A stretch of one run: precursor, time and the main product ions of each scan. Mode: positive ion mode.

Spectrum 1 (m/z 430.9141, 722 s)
101.9880 | 105
146.1165 | 62
158.9647 | 308
172.0426 | 67
226.9515 | 999
227.0022 | 74
227.9549 | 118
228.0770 | 67
277.1355 | 57
294.9496 | 88
311.2941 | 81
342.3366 | 79
362.9303 | 62
383.2126 | 94
428.3410 | 68
429.3239 | 125
429.3980 | 56

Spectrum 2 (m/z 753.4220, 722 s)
226.9523 | 57
244.1338 | 35
288.9244 | 39
371.1718 | 33
379.9140 | 45
425.2467 | 39
430.9070 | 60
447.9018 | 54
685.4362 | 999
686.4396 | 539
687.4452 | 137
711.3894 | 46
712.3734 | 39
726.4607 | 47
744.2988 | 37
750.4743 | 69
751.5295 | 62
753.4194 | 119

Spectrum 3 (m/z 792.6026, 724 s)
125.1156 | 96
128.0895 | 78
130.1593 | 999
133.0759 | 143
134.0937 | 77
158.9610 | 109
226.9534 | 219
372.1728 | 82
463.2765 | 114
466.3236 | 189
477.3924 | 80
521.8556 | 77
574.7264 | 80
585.8832 | 93
640.3713 | 78
685.4342 | 159
686.4370 | 96
792.5959 | 80

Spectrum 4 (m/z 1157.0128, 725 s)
216.0306 | 68
226.9545 | 85
447.8947 | 70
486.7087 | 62
493.3474 | 75
494.5651 | 999
495.4158 | 123
495.5686 | 395
496.5624 | 130
498.9010 | 68
563.1242 | 63
566.8978 | 81
584.8767 | 65
613.2704 | 68
685.4273 | 116
686.4327 | 62
792.3380 | 63
1157.0013 | 142

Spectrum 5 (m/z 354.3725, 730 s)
216.9194 | 48
268.8453 | 67
289.1441 | 73
308.3232 | 73
314.1765 | 67
315.0931 | 61
327.1417 | 73
334.9927 | 82
352.2169 | 106
354.3739 | 999

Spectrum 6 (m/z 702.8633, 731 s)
158.9640 | 312
185.1318 | 81
226.9500 | 742
227.9596 | 60
251.8721 | 59
362.9279 | 303
430.9122 | 999
431.9084 | 145
495.2784 | 80
498.9010 | 307
520.6887 | 63
525.1991 | 67
551.3141 | 66
570.8643 | 69
672.4177 | 63
699.0097 | 129
699.5002 | 76
700.7507 | 81

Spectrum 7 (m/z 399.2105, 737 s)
89.0615 | 42
107.9645 | 28
129.0535 | 31
179.1290 | 34
226.9421 | 32
243.0839 | 28
263.1233 | 33
269.3000 | 32
273.8917 | 39
294.9439 | 32
310.3506 | 34
357.1462 | 44
358.1487 | 49
364.2112 | 36
386.9701 | 41
397.2905 | 67
397.4196 | 80
399.2115 | 999

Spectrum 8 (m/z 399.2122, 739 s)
141.9737 | 37
174.9372 | 41
226.9552 | 69
228.9592 | 34
243.9466 | 37
283.0921 | 42
284.2621 | 39
335.1397 | 40
358.1503 | 55
368.2109 | 44
376.9623 | 35
395.3392 | 45
396.3727 | 45
396.4220 | 64
397.1934 | 38
397.2968 | 108
397.4254 | 51
399.2129 | 999

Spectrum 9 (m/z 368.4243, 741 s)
129.9888 | 72
135.0035 | 49
184.8746 | 62
241.0429 | 52
267.2586 | 55
282.2768 | 58
300.1205 | 58
301.1662 | 51
301.2111 | 51
323.1727 | 58
324.3246 | 220
325.3298 | 44
326.3253 | 59
329.2429 | 52
338.0705 | 61
352.3442 | 75
366.4018 | 49
368.4239 | 999

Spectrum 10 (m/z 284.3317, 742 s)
151.0275 | 30
158.9672 | 20
189.1557 | 30
217.9275 | 25
218.9129 | 27
243.1453 | 31
245.1107 | 37
247.2420 | 17
282.1792 | 32
284.3310 | 999

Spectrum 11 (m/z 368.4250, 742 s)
135.0496 | 75
178.9847 | 69
182.0706 | 77
184.8906 | 71
204.1635 | 73
216.9268 | 66
231.0259 | 68
240.2615 | 66
252.8708 | 80
253.8760 | 88
256.2622 | 69
269.3153 | 71
287.2755 | 113
324.3232 | 278
327.0912 | 64
366.1335 | 75
366.3785 | 66
368.4260 | 999

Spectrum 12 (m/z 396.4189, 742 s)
158.9610 | 339
178.9847 | 408
216.9297 | 365
226.9473 | 773
227.9626 | 313
267.1054 | 304
268.3002 | 382
272.3090 | 382
298.3024 | 348
310.3639 | 400
329.2473 | 304
355.3818 | 478
357.1575 | 295
394.2039 | 226
396.4208 | 999

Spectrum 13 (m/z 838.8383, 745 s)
158.9630 | 291
162.9714 | 89
174.9451 | 97
175.1189 | 103
216.9217 | 91
226.9518 | 999
227.9484 | 132
242.9257 | 163
362.9337 | 229
398.2530 | 93
430.9136 | 180
467.5392 | 140
498.9002 | 103
566.8834 | 227
634.8788 | 225
702.8648 | 202
770.8619 | 122
772.9977 | 97

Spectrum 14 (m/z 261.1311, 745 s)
147.9595 | 62
178.9827 | 77
179.9879 | 59
188.9911 | 99
230.8664 | 56
259.1180 | 50
259.2823 | 57
261.1306 | 999

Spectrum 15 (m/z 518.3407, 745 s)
107.9685 | 215
226.9547 | 275
243.9424 | 355
278.2970 | 233
304.1829 | 196
313.9518 | 243
367.1346 | 201
395.7388 | 224
405.2141 | 247
447.9009 | 196
452.2975 | 210
476.3857 | 215
515.3607 | 560
515.5322 | 210
515.8732 | 224
516.3521 | 266
516.5605 | 294
518.3375 | 999

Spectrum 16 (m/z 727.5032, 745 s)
158.9631 | 39
161.1926 | 45
208.1478 | 42
226.9502 | 119
285.1082 | 44
422.8828 | 51
446.2774 | 39
447.9061 | 37
509.7660 | 38
524.8125 | 40
557.0876 | 67
592.8143 | 38
685.4356 | 999
686.4354 | 433
686.6315 | 46
687.4370 | 153
688.4438 | 44
725.4846 | 47

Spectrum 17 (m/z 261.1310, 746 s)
128.0674 | 66
178.9852 | 68
179.9931 | 64
180.9854 | 58
188.9866 | 111
190.9754 | 60
192.0248 | 56
259.0302 | 71
259.1125 | 53
259.2841 | 110
261.1318 | 999

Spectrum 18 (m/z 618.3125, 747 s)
237.1038 | 108
315.0571 | 895
316.0605 | 217
317.0562 | 375
333.0672 | 924
334.0663 | 223
335.0652 | 413
336.0710 | 75
521.2247 | 875
522.2289 | 317
523.2219 | 326
524.2225 | 107
562.2494 | 151
564.2397 | 95
577.2881 | 999
578.2894 | 230
579.2881 | 491
580.2939 | 123

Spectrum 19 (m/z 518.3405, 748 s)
166.0857 | 283
182.1866 | 283
226.9510 | 837
233.1610 | 277
240.2751 | 283
243.9350 | 398
330.8317 | 304
355.2758 | 290
381.3020 | 391
402.2343 | 317
430.9036 | 290
441.2958 | 385
475.3995 | 277
477.3108 | 270
515.3203 | 277
516.3535 | 500
516.5196 | 439
518.3334 | 999

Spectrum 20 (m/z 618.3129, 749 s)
299.0246 | 48
315.0569 | 448
316.0621 | 61
317.0539 | 190
318.0593 | 53
333.0684 | 475
334.0713 | 54
335.0656 | 232
521.2253 | 732
522.2261 | 185
523.2241 | 193
524.2283 | 93
563.2501 | 60
577.2870 | 999
578.2893 | 357
579.2864 | 487
580.2881 | 159
618.3185 | 45

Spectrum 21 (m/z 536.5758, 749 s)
170.0880 | 30
252.8751 | 32
279.1941 | 30
284.3000 | 108
305.0998 | 35
319.2460 | 31
327.3407 | 33
334.2292 | 31
371.1588 | 31
383.0066 | 31
465.7719 | 34
467.3024 | 31
469.2103 | 35
469.3267 | 34
479.1829 | 36
495.3766 | 31
533.3559 | 31
536.5749 | 999

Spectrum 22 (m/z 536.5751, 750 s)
180.1133 | 35
226.9574 | 56
251.9576 | 35
259.1224 | 41
284.2987 | 50
286.3056 | 64
288.9346 | 44
298.0523 | 34
315.9330 | 34
333.9489 | 35
336.9365 | 40
363.2433 | 37
372.1700 | 37
461.2425 | 36
477.2632 | 34
507.0998 | 38
533.3574 | 59
536.5757 | 999

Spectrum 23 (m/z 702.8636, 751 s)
90.9744 | 107
158.9653 | 215
226.9523 | 999
243.9411 | 119
294.9421 | 139
362.9267 | 239
371.1877 | 98
424.9067 | 80
430.9117 | 635
431.9122 | 138
432.9241 | 80
566.8949 | 205
567.8925 | 103
569.9048 | 85
634.8565 | 116
634.8882 | 109
646.1156 | 103
665.9525 | 94

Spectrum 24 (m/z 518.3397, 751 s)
158.9666 | 435
226.9535 | 999
242.9195 | 679
243.9407 | 488
271.1057 | 366
277.1723 | 297
280.2758 | 290
294.9474 | 313
309.9932 | 297
317.2646 | 305
386.1875 | 359
390.2620 | 313
453.1910 | 366
478.9648 | 313
515.3596 | 473
516.4779 | 450
516.5336 | 496
518.3389 | 900

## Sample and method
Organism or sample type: Cyanobacteria
Mass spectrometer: maXis
Preparation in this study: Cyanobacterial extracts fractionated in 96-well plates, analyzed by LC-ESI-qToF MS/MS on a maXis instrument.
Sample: method: LC-ESI-qToF MS/MS, maXis
Dataset: Cyanobacteria
